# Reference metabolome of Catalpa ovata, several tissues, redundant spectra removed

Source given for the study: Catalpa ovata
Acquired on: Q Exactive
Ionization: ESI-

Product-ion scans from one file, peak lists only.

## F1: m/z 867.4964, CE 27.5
above 20% of base peak: 171.1019 / 255.2328 / 397.1350
5-20%: 61.9871 / 71.0126 / 89.0233 / 101.0233 / 113.0235 / 125.0235 / 172.1056 / 235.0822 / 256.2361 / 379.1251 / 415.1467 / 653.3758
below 5%: 73.0283 / 83.0127 / 85.0284 / 87.0076 / 97.0285 / 119.0340 / 143.0341 / 161.0445 / 179.0552 / 295.2280 / 398.1375 / 551.2322 / 635.3621

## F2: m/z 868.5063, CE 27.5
above 20% of base peak: 61.9870

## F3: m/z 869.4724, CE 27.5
above 20% of base peak: 61.9870 / 79.9561 / 80.9639 / 225.0073 / 869.4722
5-20%: 71.0124 / 78.9847 / 94.9795 / 134.9746 / 148.9901 / 152.9855 / 164.9854 / 206.9963
below 5%: 63.9913 / 73.0278 / 85.0281 / 87.0079 / 97.0282 / 106.9794 / 122.9744 / 125.0234 / 171.1014 / 283.0504 / 295.2280 / 308.0479 / 397.1313 / 575.2537 / 647.2755

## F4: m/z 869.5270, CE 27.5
above 20% of base peak: 197.1177 / 253.0926 / 291.1967 / 309.2071 / 341.2331
5-20%: 71.0125 / 89.0232 / 97.0647 / 101.0232 / 111.0806 / 171.1018 / 193.1229 / 211.1335 / 225.1491 / 243.1599 / 310.2104 / 342.2366 / 633.4361
below 5%: 61.9870 / 84.0204 / 97.0282 / 113.0232 / 116.9276 / 125.0961 / 161.0447 / 165.1277 / 235.0820 / 577.3233

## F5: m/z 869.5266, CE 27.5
above 20% of base peak: 116.9274 / 197.1177 / 253.0926 / 291.1967 / 309.2071 / 341.2330
5-20%: 71.0126 / 97.0647 / 99.9245 / 101.0232 / 111.0804 / 171.1018 / 193.1228 / 211.1335 / 225.1492 / 243.1597 / 310.2108 / 342.2367 / 633.4371
below 5%: 61.9870 / 89.0230 / 97.0283 / 113.0232 / 117.9277 / 169.1226 / 235.0814 / 263.2013 / 323.2223

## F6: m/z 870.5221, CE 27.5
above 20% of base peak: 61.9870

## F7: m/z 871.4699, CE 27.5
above 20% of base peak: 487.3429 / 649.3954
5-20%: 71.0125 / 85.0282 / 101.0232 / 113.0234 / 119.0339 / 161.0447 / 469.3323 / 488.3467 / 650.3987 / 691.4059 / 811.4485
below 5%: 61.9870 / 73.0282 / 83.0126 / 89.0232 / 95.0127 / 99.0078 / 133.0288 / 143.0343 / 161.0245 / 221.0663 / 427.3226 / 529.3526 / 631.3843 / 692.4120 / 812.4565

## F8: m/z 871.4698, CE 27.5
above 20% of base peak: 487.3429
5-20%: 71.0125 / 101.0232 / 113.0234 / 119.0339 / 161.0446 / 175.0390 / 469.3324 / 488.3461 / 811.4514
below 5%: 61.9869 / 73.0282 / 85.0283 / 89.0232 / 134.0364 / 143.0339 / 145.0287 / 160.0156 / 161.0228 / 179.0554 / 221.0662 / 323.0977 / 427.3197 / 529.3567 / 563.2549 / 649.3927 / 691.4100 / 812.4546

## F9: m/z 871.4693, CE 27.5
above 20% of base peak: 71.0125 / 101.0232 / 637.3955 / 649.3954 / 650.3992
5-20%: 73.0282 / 83.0126 / 85.0282 / 89.0232 / 113.0233 / 161.0446 / 487.3427 / 691.4063
below 5%: 61.9870 / 72.9917 / 95.0126 / 99.0076 / 119.0340 / 133.0286 / 135.0441 / 143.0337 / 161.0239 / 179.0552 / 191.0555 / 205.0860 / 605.4073 / 631.3854 / 638.4008

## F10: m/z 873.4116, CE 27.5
above 20% of base peak: 61.9870 / 71.0125 / 101.0232 / 113.0234 / 161.0238 / 237.1130 / 253.1443 / 487.3069 / 503.3382 / 517.3165 / 531.2975 / 873.4170
5-20%: 71.0489 / 73.0283 / 85.0284 / 87.0076 / 89.0232 / 96.9588 / 99.0076 / 119.0339 / 161.0442 / 179.0546 / 185.0808 / 221.0664 / 504.3427 / 545.3518 / 679.3680 / 855.4059

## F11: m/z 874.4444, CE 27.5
above 20% of base peak: 61.9870
below 5%: 652.4061

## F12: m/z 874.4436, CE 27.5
above 20% of base peak: 61.9870
below 5%: 71.0127 / 101.0232 / 113.0237 / 133.0287 / 135.0442 / 145.0287 / 161.0237 / 179.0341

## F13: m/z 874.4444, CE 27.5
above 20% of base peak: 61.9870
below 5%: 652.4061

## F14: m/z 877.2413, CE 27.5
above 20% of base peak: 285.0403 / 461.0725
5-20%: 133.0285 / 286.0439 / 462.0764
below 5%: 71.0125 / 85.0282 / 99.0074 / 107.0129 / 113.0233 / 149.0236 / 151.0027 / 175.0390 / 199.0394 / 217.0500 / 327.0504 / 357.0616

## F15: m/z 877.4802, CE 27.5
above 20% of base peak: 197.1177 / 255.2328 / 877.4801
5-20%: 69.0333 / 71.0126 / 89.0232 / 101.0232
below 5%: 72.9918 / 73.0281 / 83.0126 / 85.0282 / 87.0076 / 97.0283 / 113.0233 / 119.0338 / 123.0805 / 125.0232 / 125.0965 / 151.1120 / 161.0446 / 161.0960 / 179.1072 / 198.1213 / 209.1177 / 221.0663 / 241.1070 / 256.2365 / 397.1347

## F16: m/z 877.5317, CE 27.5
above 20% of base peak: 213.1490
5-20%: 61.9870 / 183.1383 / 195.1384 / 214.1525
below 5%: 71.0125 / 85.0282 / 89.0233 / 101.0233 / 113.0233 / 133.0286 / 135.0441 / 161.0235 / 161.0441 / 179.0342 / 209.1179 / 487.1460 / 663.3735 / 718.2471 / 815.3134

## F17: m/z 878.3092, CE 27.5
above 20% of base peak: 61.9870 / 133.0284 / 135.0442 / 161.0235 / 179.0342 / 487.1453 / 718.2473 / 815.3122
5-20%: 71.0126 / 85.0282 / 113.0233 / 178.0259 / 187.0753 / 201.0550 / 215.0711 / 717.2421 / 719.2477 / 816.3135
below 5%: 134.0359 / 162.0271 / 180.0380 / 209.1178 / 229.0868 / 230.0945 / 251.0558 / 323.0763 / 486.1388 / 847.3364

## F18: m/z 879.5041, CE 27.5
above 20% of base peak: 71.0126 / 89.0231 / 101.0232 / 171.1018 / 207.1021 / 225.1128 / 253.0924 / 255.2327 / 289.1810 / 293.2123 / 307.1915 / 397.1351 / 861.4825
5-20%: 85.0282 / 113.0234 / 125.0233 / 163.1122 / 181.1226 / 197.1175 / 201.1124 / 235.0817 / 243.1234 / 245.1916 / 291.1969 / 294.2154 / 309.2081 / 379.1243 / 415.1454

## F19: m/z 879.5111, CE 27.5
above 20% of base peak: 71.0125 / 89.0232 / 171.1018 / 225.1129 / 253.0931 / 255.2328 / 289.1808 / 293.2124 / 307.1916 / 397.1356
5-20%: 97.0283 / 101.0234 / 113.0233 / 119.0339 / 161.0447 / 163.1123 / 195.1388 / 201.1124 / 207.1027 / 209.1185 / 235.0818 / 243.1250 / 245.1909 / 256.2357 / 291.1970 / 294.2145 / 379.1237 / 861.4832

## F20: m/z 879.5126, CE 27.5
above 20% of base peak: 253.0927 / 289.1809 / 293.2122 / 307.1915
5-20%: 61.9871 / 71.0126 / 89.0231 / 101.0232 / 171.1018 / 195.1383 / 209.1178 / 223.1337 / 225.1134 / 245.1907 / 255.2327 / 275.2017 / 294.2161 / 397.1335
below 5%: 85.0283 / 113.0233 / 125.0961 / 163.1118 / 185.1173 / 191.1438 / 207.1024 / 235.0820 / 290.1854 / 308.1956

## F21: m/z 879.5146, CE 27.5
above 20% of base peak: 80.9639 / 225.0070 / 879.5139
5-20%: 71.0125 / 78.9846 / 79.9560 / 94.9796 / 148.9906 / 152.9854 / 164.9854
below 5%: 63.9611 / 73.0282 / 81.0333 / 85.0284 / 87.0074 / 96.9589 / 97.0281 / 101.0232 / 106.9798 / 122.9748 / 125.0235 / 127.0387 / 134.9748 / 136.9901 / 206.9960 / 255.2330 / 623.2811 / 709.3796

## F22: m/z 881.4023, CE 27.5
above 20% of base peak: 61.9871 / 71.0125 / 161.0236 / 179.0342 / 197.1177 / 209.1178 / 849.3759 / 850.3785 / 881.4128
5-20%: 69.0333 / 83.0490 / 85.0282 / 89.0232 / 101.0233 / 113.0233 / 133.0285 / 135.0442 / 179.1069 / 784.2380
below 5%: 72.9919 / 73.0282 / 83.0126 / 87.0074 / 97.0285 / 163.1122 / 210.1209 / 227.1294 / 241.1082

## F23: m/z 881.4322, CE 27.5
above 20% of base peak: 61.9870 / 117.0336 / 145.0286 / 633.3792 / 837.4437
5-20%: 119.0492 / 163.0395 / 209.1170 / 634.3825 / 838.4443
below 5%: 71.0125 / 72.9920 / 75.0074 / 96.9587 / 101.0227 / 121.0282 / 123.0441 / 146.0316 / 179.0333 / 207.1012 / 291.1967 / 397.1344 / 522.5062 / 589.3909 / 615.3716 / 793.8736 / 805.6136 / 835.2059

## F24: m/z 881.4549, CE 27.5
above 20% of base peak: 471.3480
5-20%: 61.9870 / 71.0126 / 73.0283 / 101.0233 / 472.3517
below 5%: 83.0126 / 85.0282 / 88.9869 / 89.0232 / 113.0231 / 119.0336 / 125.0234 / 133.0284 / 135.0441 / 137.0234 / 143.0340 / 161.0237 / 161.0447 / 179.0345 / 203.0553 / 207.1022 / 209.1176 / 213.1485 / 397.1356 / 485.3653 / 487.3409 / 513.3596

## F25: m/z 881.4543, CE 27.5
above 20% of base peak: 471.3477
5-20%: 61.9870 / 71.0125 / 73.0281 / 101.0232 / 209.1177 / 472.3509
below 5%: 83.0124 / 85.0283 / 87.0074 / 89.0231 / 109.0647 / 113.0235 / 119.0339 / 125.0232 / 135.0442 / 161.0242 / 161.0447 / 179.0336 / 203.0553 / 207.1025 / 213.1485 / 214.1529 / 223.0972 / 225.1126 / 485.3645 / 513.3572 / 837.4585

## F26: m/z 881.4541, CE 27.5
above 20% of base peak: 471.3479
5-20%: 61.9870 / 71.0125 / 73.0282 / 101.0232 / 203.0556 / 472.3511
below 5%: 75.0074 / 83.0126 / 85.0282 / 87.0073 / 88.9866 / 89.0231 / 113.0234 / 119.0338 / 125.0232 / 135.0440 / 143.0339 / 161.0242 / 161.0447 / 179.0344 / 209.1180 / 227.1282 / 293.2126 / 485.3653 / 487.3405 / 513.3572

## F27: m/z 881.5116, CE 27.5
above 20% of base peak: 71.0126 / 89.0232 / 101.0232 / 201.1126 / 209.1178 / 255.2327 / 397.1351
5-20%: 61.9871 / 85.0282 / 87.0074 / 97.0284 / 113.0233 / 119.0340 / 125.0234 / 171.1019 / 202.1163 / 210.1208 / 227.1289 / 235.0822 / 253.0927 / 256.2357 / 293.2126 / 309.2071 / 379.1245 / 398.1403 / 415.1466 / 653.3795
below 5%: 73.0281

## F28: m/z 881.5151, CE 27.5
above 20% of base peak: 71.0125 / 89.0232 / 101.0232 / 201.1125 / 209.1177 / 255.2327 / 293.2121 / 397.1348
5-20%: 61.9870 / 85.0282 / 87.0075 / 97.0283 / 113.0236 / 119.0339 / 125.0233 / 161.0443 / 171.1020 / 227.1283 / 235.0819 / 253.0924 / 256.2355 / 277.2177 / 291.1972 / 309.2071 / 379.1245 / 398.1374 / 415.1454 / 653.3768

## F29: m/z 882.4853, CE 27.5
above 20% of base peak: 61.9870

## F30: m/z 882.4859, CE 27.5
above 20% of base peak: 61.9870
below 5%: 207.1020
